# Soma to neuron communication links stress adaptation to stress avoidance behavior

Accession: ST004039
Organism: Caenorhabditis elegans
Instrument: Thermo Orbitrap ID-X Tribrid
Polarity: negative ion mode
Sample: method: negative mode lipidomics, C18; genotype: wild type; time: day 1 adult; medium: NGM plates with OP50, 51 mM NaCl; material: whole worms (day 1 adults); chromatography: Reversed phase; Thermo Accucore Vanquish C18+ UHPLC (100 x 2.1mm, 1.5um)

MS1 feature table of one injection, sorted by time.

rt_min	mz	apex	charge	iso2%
17.86	453.234	5.5e4	-	-
17.89	968.700	4.3e5	1	-
17.89	814.677	4.1e5	1	-
17.89	667.551	3.7e5	1	-
17.89	889.672	2.7e5	1	-
17.89	906.734	1.9e5	-	-
17.89	493.265	9.4e4	-	-
17.89	641.090	8.9e4	-	-
17.89	755.582	7.0e4	-	-
17.89	457.280	6.1e4	-	-
17.91	868.603	2.4e5	-	-
17.91	862.653	2.2e5	-	-
17.91	620.562	1.3e5	-	-
17.91	840.608	1.2e5	-	-
17.91	325.202	6.1e4	-	-
17.91	383.244	5.3e4	-	-
17.91	411.202	5.2e4	-	-
17.91	455.228	5.0e4	-	-
17.91	487.218	4.7e4	-	-
17.94	732.590	1.2e5	-	-
17.94	723.634	6.7e4	-	-
17.94	255.160	6.4e4	-	-
17.94	955.708	5.8e4	-	-
17.94	457.207	4.9e4	-	-
17.94	339.181	4.6e4	-	-
17.96	812.617	3.5e5	1	15
17.96	902.685	2.8e5	1	-
17.96	985.719	2.6e5	1	22
17.96	719.583	1.9e5	1	-
17.96	906.691	9.7e4	-	-
17.96	421.207	7.5e4	-	-
17.96	261.098	6.9e4	-	-
17.96	325.238	5.5e4	-	-
17.96	383.171	5.1e4	-	-
17.96	399.275	4.6e4	-	-
17.99	437.436	1.7e5	-	-
17.99	255.087	1.5e5	-	-
17.99	876.668	1.0e5	1	-
17.99	879.672	7.1e4	-	-
17.99	510.219	6.7e4	-	-
